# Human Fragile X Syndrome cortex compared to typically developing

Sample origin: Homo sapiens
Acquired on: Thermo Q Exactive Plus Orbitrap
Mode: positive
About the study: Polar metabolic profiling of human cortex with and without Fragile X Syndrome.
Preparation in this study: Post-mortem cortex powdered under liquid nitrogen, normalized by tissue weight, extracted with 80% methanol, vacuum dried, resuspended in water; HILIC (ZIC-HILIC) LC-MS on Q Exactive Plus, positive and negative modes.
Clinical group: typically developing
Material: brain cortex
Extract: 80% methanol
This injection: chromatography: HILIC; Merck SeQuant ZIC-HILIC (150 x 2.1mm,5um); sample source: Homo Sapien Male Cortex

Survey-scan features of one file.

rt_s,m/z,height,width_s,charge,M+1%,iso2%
236,229.155,2.0e6,72,-,-,-
237,234.077,1.8e6,25,1,8,-
240,113.108,2.1e6,12,-,-,-
240,189.123,1.3e6,33,1,9,-
241,74.097,2.8e6,9,-,-,-
241,269.161,8.8e5,46,-,-,-
243,185.111,1.0e6,6,-,-,-
246,242.100,2.5e6,38,1,12,-
246,219.134,7.9e5,39,-,-,-
249,178.123,1.4e7,58,1,12,-
249,144.982,7.5e6,4,-,-,-
249,268.104,7.3e6,26,1,11,1
249,74.097,6.5e6,9,-,-,-
249,104.107,5.5e6,6,-,-,-
249,155.154,4.8e6,6,1,10,-
249,158.096,4.3e6,6,1,11,-
249,215.154,4.3e6,6,1,15,-
249,157.079,4.1e6,6,1,7,-
249,146.980,3.5e6,9,-,-,-
249,86.097,3.3e6,6,1,5,-
249,111.092,3.1e6,6,1,7,-
249,139.123,2.4e6,17,-,-,-
249,185.111,2.2e6,6,-,-,-
249,279.094,1.1e6,27,1,20,-
249,273.059,7.9e5,20,1,11,-
249,100.112,7.8e5,84,-,-,-
253,257.113,5.6e7,23,1,12,1
253,137.046,6.3e6,13,1,5,-
253,113.108,2.5e6,13,-,-,-
253,103.956,9.8e5,7,-,-,-
253,224.914,7.9e5,7,-,-,-
254,251.077,3.3e6,19,1,13,-
256,176.038,8.7e5,22,1,8,9
257,123.055,4.4e6,7,-,-,-
257,115.070,1.2e6,6,-,-,-
257,178.053,9.7e5,42,1,10,-
259,220.118,3.4e7,40,1,10,1
259,74.097,4.3e6,17,-,-,-
259,104.107,3.2e6,6,-,-,-
259,229.064,1.4e6,27,1,10,6
259,111.092,1.3e6,7,-,-,-
259,104.071,8.3e5,14,-,-,-
263,113.108,2.5e6,39,-,-,-
263,202.107,1.6e6,42,-,-,-
263,215.139,1.6e6,33,-,-,-
264,134.027,9.5e6,23,1,4,3
264,88.022,3.8e6,22,1,4,5
266,136.062,3.4e6,19,1,7,-
267,123.055,1.5e6,14,-,-,-
269,86.060,8.1e5,20,-,-,-
270,103.055,1.3e6,9,-,-,-
270,91.055,8.7e5,29,-,-,-
272,171.149,4.6e6,16,-,-,-
272,115.063,2.7e6,12,-,-,-
272,139.123,2.0e6,27,-,-,-
273,121.084,1.6e6,9,-,-,-
274,114.070,1.8e6,20,1,4,-
274,114.072,9.4e5,20,1,8,-
277,74.097,3.0e6,27,-,-,-
277,218.139,2.9e6,36,1,13,-
277,103.055,2.6e6,7,-,-,-
279,172.133,1.9e7,19,-,-,-
279,154.123,3.9e6,30,-,-,-
279,91.055,9.7e5,10,-,-,-
279,136.048,8.0e5,20,-,-,-
279,119.086,7.7e5,30,-,-,-
280,114.066,2.9e8,23,1,5,-
280,227.125,9.1e6,16,1,8,-
280,115.063,3.4e6,19,-,-,-
280,144.065,9.3e5,46,-,-,-
282,167.090,4.8e6,9,-,-,-
283,173.136,2.0e6,30,1,4,-
283,118.065,1.8e6,9,-,-,-
283,166.073,1.4e6,23,-,-,-
287,241.154,1.4e6,36,-,-,-
289,91.055,1.5e6,17,-,-,-
290,120.081,1.1e8,17,1,9,-
290,166.086,9.9e7,16,1,10,-
290,149.060,1.4e6,16,1,11,-
292,103.055,8.9e6,16,1,9,-
292,229.154,3.5e6,32,1,12,-
292,118.065,2.9e6,12,1,9,7
292,131.049,1.7e6,14,-,-,-
292,86.060,1.0e6,10,-,-,-
293,138.043,1.3e6,6,-,-,-
293,123.055,1.2e6,20,-,-,-
293,214.091,8.2e5,30,-,-,-
293,166.073,8.1e5,9,1,16,-
295,171.149,3.8e6,16,-,-,-
295,86.097,2.0e6,6,-,-,-
296,125.071,7.8e5,19,1,11,-
297,302.124,3.4e6,11,1,17,-
297,171.113,1.9e6,207,-,-,-
297,114.055,9.0e5,14,-,-,-
299,88.076,3.3e6,50,-,-,-
299,141.066,8.9e5,30,-,-,-
300,138.043,4.9e6,7,-,-,-
300,113.108,2.8e6,28,-,-,-
300,98.985,1.2e6,34,-,-,-
300,119.035,1.2e6,6,-,-,-
300,158.081,1.1e6,30,-,-,-
302,123.055,1.2e6,58,-,-,-
302,114.055,8.6e5,14,-,-,-
303,110.035,1.2e6,10,-,-,-
306,137.046,5.1e8,11,-,-,-
306,175.002,3.6e6,13,-,-,-
306,104.107,9.7e5,6,-,-,-
306,185.111,7.7e5,6,-,-,-
307,182.104,2.2e6,26,1,12,-
309,137.040,4.8e6,13,-,-,-
309,137.051,3.6e6,26,-,-,-
309,137.038,1.5e6,18,-,-,-
309,137.035,9.3e5,10,-,-,-
310,86.097,1.9e7,9,-,-,-
310,138.043,8.4e6,14,1,5,-
310,120.081,3.3e6,6,-,-,-
310,273.084,2.4e6,20,1,15,-
312,137.046,5.8e8,7,1,5,-
312,159.028,2.9e7,30,1,6,-
312,295.066,7.8e6,27,1,11,-
312,74.097,2.8e6,11,-,-,-
312,119.035,2.2e6,14,1,7,-
312,110.035,1.9e6,17,-,-,-
313,215.154,5.3e6,6,-,-,-
313,155.154,4.2e6,6,-,-,-
313,175.002,4.0e6,18,1,6,8
313,157.079,3.9e6,6,-,-,-
313,139.123,2.4e6,44,1,12,-
313,185.111,2.3e6,6,-,-,-
313,111.092,2.3e6,7,1,7,-
313,262.165,2.1e6,33,-,-,-
313,279.093,1.3e6,7,-,-,-
315,137.041,4.5e6,23,-,-,-
315,87.100,1.8e6,8,-,-,-
315,169.097,8.8e5,23,-,-,-
316,158.096,2.9e6,6,-,-,-
317,268.140,8.8e6,20,1,12,1
317,209.092,1.4e6,18,1,18,-
317,137.030,1.1e6,20,-,-,-
322,132.102,7.9e7,35,1,7,-
322,144.102,1.5e6,25,1,9,-
322,104.107,1.1e6,4,-,-,-
323,86.097,3.7e7,20,1,6,-
323,144.982,8.1e6,8,-,-,-
323,171.149,4.6e6,35,-,-,-
323,157.079,3.6e6,6,-,-,-
323,185.111,9.1e5,7,-,-,-
324,113.108,2.3e6,10,-,-,-
326,114.066,3.8e6,14,-,-,-
326,228.098,2.3e6,33,1,11,-
326,174.076,8.3e5,24,-,-,-
329,133.106,3.6e6,7,-,-,-
330,186.112,2.5e6,21,1,9,-
330,162.076,2.0e6,17,1,8,-
332,204.123,5.5e7,27,1,10,1
332,241.079,3.8e6,24,-,-,-
332,118.082,1.7e6,10,-,-,-
332,427.108,9.2e5,16,1,18,-
333,133.032,2.8e6,7,-,-,-
333,76.076,8.5e5,10,-,-,-
336,150.058,1.1e7,7,-,-,-
336,144.982,7.2e6,9,-,-,-
336,130.050,6.6e6,13,-,-,-
336,171.149,5.0e6,60,-,-,-
336,158.096,4.7e6,6,-,-,-
336,157.079,3.4e6,10,-,-,-
336,156.042,2.7e6,6,-,-,-
336,139.123,2.2e6,27,-,-,-
336,215.154,2.1e6,7,-,-,-
336,155.154,1.8e6,13,-,-,-
336,84.045,1.6e6,18,-,-,-
336,185.111,1.5e6,6,-,-,-
336,104.053,1.4e6,7,-,-,-
336,279.093,9.2e5,10,-,-,-
337,88.076,2.6e6,26,-,-,-
337,74.097,2.5e6,23,-,-,-
339,219.097,1.1e7,21,1,8,-
339,118.082,3.1e6,17,-,-,-
339,198.087,2.1e6,27,1,9,-
340,86.097,3.2e7,7,-,-,-
341,202.071,8.1e5,20,-,-,-
343,137.046,4.7e7,9,-,-,-
344,150.058,3.5e7,9,-,-,-
344,119.090,2.7e7,23,1,3,-
344,133.032,1.4e7,9,-,-,-
344,130.050,8.2e6,9,1,6,-
344,559.150,2.4e6,21,1,23,9
344,184.060,1.7e6,43,1,15,-
346,235.165,5.5e6,16,1,10,-
347,118.086,4.7e8,23,1,0,-
347,119.090,2.5e7,11,1,3,-
347,291.070,4.3e6,29,1,12,-
349,269.088,3.5e6,23,1,13,-
349,248.149,3.0e6,30,-,-,-
350,118.090,2.7e6,24,-,-,-
350,473.178,8.1e5,16,1,25,-
351,150.058,5.1e7,7,1,0,5
351,133.032,2.0e7,7,1,6,5
351,104.053,6.9e6,17,-,-,-
351,307.044,2.6e6,29,-,-,-
351,257.147,2.4e6,6,1,12,-
351,157.079,2.3e6,9,-,-,-
351,247.092,2.1e6,29,1,13,-
351,146.060,1.7e6,9,1,14,-
351,175.071,1.6e6,19,1,11,-
351,279.093,8.2e5,6,-,-,-
353,151.062,2.8e6,17,1,7,6
354,102.055,1.0e6,13,-,-,-
356,188.071,3.2e7,19,1,12,-
356,130.050,6.1e6,6,-,-,-
356,146.060,2.0e6,12,1,12,-
356,144.081,9.4e5,17,1,15,-
356,159.092,9.3e5,16,1,15,-
356,118.066,9.2e5,22,1,13,-
357,205.097,1.7e7,19,1,12,1
357,139.123,2.3e6,7,-,-,-
359,113.108,3.2e6,17,-,-,-
359,156.042,1.5e6,6,-,-,-
359,104.107,1.1e6,6,-,-,-
359,72.081,7.7e5,9,-,-,-
360,821.887,5.2e6,29,1,23,-
360,88.076,2.9e6,50,-,-,-
360,138.055,1.1e6,7,-,-,-
361,130.159,9.9e5,19,-,-,-
363,114.066,3.9e6,59,-,-,-
363,139.123,2.2e6,35,-,-,-
363,158.027,1.8e6,10,-,-,-
364,201.087,7.0e6,22,1,9,-
364,111.092,2.2e6,24,1,6,-
364,144.982,1.4e6,7,-,-,-
364,155.154,1.1e6,14,-,-,-
366,176.038,4.5e6,16,1,7,4
366,98.985,1.0e6,41,-,-,-
367,113.108,3.1e6,10,-,-,-
367,130.159,1.1e6,30,-,-,-
369,119.016,1.1e6,19,1,6,6
372,282.119,2.4e6,20,1,12,-
372,139.050,1.3e6,12,1,6,-
372,244.093,9.4e5,19,1,12,-
373,104.071,3.1e6,13,-,-,-
374,112.051,3.3e6,19,1,6,3
374,204.087,2.6e6,35,1,9,-
374,222.097,8.3e5,27,-,-,-
376,72.081,5.0e6,7,-,-,-
376,275.124,2.7e6,26,1,13,-
376,138.055,2.2e6,13,1,8,-
376,224.128,2.0e6,46,-,-,-
376,257.113,1.8e6,25,-,-,-
376,186.076,1.5e6,35,-,-,-
376,838.913,1.3e6,29,1,24,-
376,124.087,9.5e5,10,-,-,-
379,160.060,9.3e5,19,1,8,-
380,157.061,8.2e5,20,1,6,-
382,187.108,7.1e6,29,1,9,-
383,72.081,1.5e7,7,-,-,-
383,170.092,1.0e7,10,-,-,-
383,203.139,2.5e6,26,1,10,-
385,212.095,1.5e7,135,-,-,-
385,194.048,6.6e6,40,1,6,5
385,104.071,6.3e6,19,1,5,-
385,310.176,1.0e6,39,-,-,-
386,138.055,1.5e6,20,-,-,-
386,98.985,9.8e5,32,-,-,-
387,72.081,2.1e7,6,-,-,-
387,124.087,2.1e6,19,1,8,-
387,146.027,1.6e6,32,1,6,5
387,216.030,1.1e6,27,1,8,6
387,267.059,8.5e5,17,-,-,-
389,244.079,2.6e6,40,1,9,-
390,170.092,1.1e7,12,1,8,1
392,72.081,3.3e7,10,1,0,-
392,130.086,3.7e6,19,1,7,-
393,118.086,5.8e7,19,1,0,-
393,217.118,2.6e6,32,1,12,-
393,84.081,8.9e5,22,1,8,-
395,119.090,3.2e6,20,1,2,-
395,73.085,1.6e6,19,-,-,-
396,116.071,9.4e7,7,1,6,-
396,111.092,1.8e6,25,-,-,-
396,104.107,1.5e6,6,-,-,-
396,631.122,1.0e6,14,1,24,-
396,215.154,9.0e5,6,-,-,-
398,139.123,1.9e6,7,-,-,-
398,155.154,1.0e6,7,1,10,-
400,234.077,2.6e6,29,1,7,7
400,152.057,2.3e6,9,-,-,-
400,132.102,1.7e6,34,-,-,-
402,88.076,2.6e6,7,-,-,-
403,70.066,1.2e7,4,-,-,-
403,116.066,1.3e6,11,-,-,-
405,114.067,4.2e6,14,-,-,-
405,74.097,3.7e6,58,-,-,-
405,171.149,3.7e6,26,-,-,-
405,139.123,2.1e6,9,-,-,-
405,111.092,2.0e6,20,-,-,-
405,104.107,1.8e6,7,-,-,-
405,86.097,1.6e6,46,-,-,-
406,70.066,1.9e7,6,1,8,-
408,152.057,3.0e6,14,1,7,-
408,116.067,2.0e6,19,-,-,-
408,284.099,1.6e6,20,1,11,-
409,162.112,6.9e6,4,-,-,-
409,136.076,3.3e6,7,-,-,-
409,306.081,2.7e6,22,1,12,-
409,165.055,2.6e6,7,-,-,-
409,322.054,1.4e6,23,-,-,-
409,206.102,1.1e6,33,-,-,-
409,116.076,1.0e6,19,-,-,-
409,116.064,8.1e5,17,-,-,-
410,70.066,2.1e7,13,1,7,-
412,116.071,3.2e8,19,1,0,-
412,117.074,1.9e7,23,1,2,-
412,198.089,2.6e6,23,1,6,-
412,189.123,1.6e6,24,-,-,-
412,241.154,1.3e6,27,-,-,-
413,139.123,1.8e6,7,-,-,-
415,116.074,2.5e6,20,1,14,-
415,119.049,2.0e6,7,-,-,-
416,136.076,9.3e6,7,-,-,-
416,72.081,1.7e6,9,-,-,-
418,114.067,3.4e6,13,-,-,-
418,116.075,2.0e6,23,-,-,-
419,116.067,1.8e6,7,-,-,-
421,113.108,2.6e6,20,1,9,-
421,91.055,2.2e6,11,1,9,-
421,139.123,2.1e6,24,-,-,-
421,157.079,1.6e6,6,-,-,-
421,215.154,9.2e5,6,-,-,-
422,162.112,1.2e8,9,-,-,-
422,70.066,1.4e7,9,-,-,-
422,136.076,1.4e7,6,1,9,-
422,146.117,4.6e6,9,-,-,-
422,229.154,4.4e6,20,1,14,-
422,163.053,3.3e6,19,-,-,-
423,182.081,3.3e7,19,1,9,1
423,165.054,1.1e7,19,1,9,-
423,123.044,5.3e6,19,1,8,-
423,119.049,3.5e6,14,1,9,-
423,147.044,3.2e6,17,1,10,-
423,134.081,1.5e6,7,-,-,-
423,95.049,1.4e6,11,1,5,-
423,250.051,9.5e5,52,-,-,-
425,114.066,3.1e6,9,-,-,-
425,104.071,1.1e6,20,-,-,-
425,133.061,8.6e5,10,-,-,-
426,213.098,1.7e6,111,-,-,-
428,115.050,8.9e5,14,-,-,-
429,74.097,3.8e6,33,-,-,-
429,88.076,3.1e6,27,1,6,-
431,162.112,2.6e8,9,1,8,-
431,122.081,2.9e6,17,1,4,-
431,175.058,1.4e6,13,-,-,-
431,371.113,1.0e6,17,1,18,-
432,72.081,1.2e6,45,-,-,-
433,146.118,1.3e7,12,1,9,-
433,88.076,3.1e6,42,-,-,-
433,153.041,1.1e6,16,-,-,-
433,162.122,7.7e5,19,-,-,-
435,171.149,4.0e6,71,-,-,-
435,385.128,3.7e6,17,1,14,4
435,160.133,3.0e6,20,1,8,19
435,162.106,2.2e6,17,-,-,-
435,162.119,1.9e6,19,-,-,-
435,164.116,1.4e6,20,-,-,-
435,163.110,1.0e6,19,-,-,-
435,102.092,8.5e5,20,-,-,-
436,163.053,2.8e6,10,-,-,-
436,213.123,9.4e5,27,-,-,-
438,173.092,8.1e6,16,1,8,-
438,244.129,2.2e6,22,1,11,-
441,166.053,1.2e6,16,-,-,-
441,243.109,7.8e5,25,1,11,-
442,113.108,2.0e6,28,-,-,-
442,148.043,9.8e5,20,-,-,-
446,203.053,1.3e6,17,1,7,-
446,279.118,8.1e5,19,1,12,-
449,104.071,3.6e6,30,1,5,-
449,203.103,2.0e6,19,1,9,-
451,114.066,3.4e6,43,-,-,-
451,247.058,2.2e6,15,1,6,-
451,262.128,2.0e6,17,1,14,-
454,98.985,1.4e6,75,-,-,-
457,254.069,2.5e6,19,1,9,5
457,174.087,1.7e6,10,-,-,-
458,122.027,1.8e6,17,1,3,5
461,205.068,1.7e7,16,1,7,1
461,241.129,8.3e5,16,1,11,-
462,233.063,2.4e6,19,1,9,-
465,113.108,2.0e6,20,-,-,-
465,102.055,1.4e6,6,-,-,-
465,203.223,1.2e6,96,-,-,-
465,90.055,1.0e6,12,-,-,-
465,155.154,9.6e5,12,-,-,-
465,260.172,9.2e5,19,1,12,-
465,215.154,8.3e5,6,-,-,-
467,247.140,4.2e6,16,1,9,-
467,183.086,1.1e6,14,-,-,-
467,174.076,9.8e5,14,-,-,-
468,191.103,7.6e6,13,1,8,-
470,74.097,3.8e6,39,-,-,-
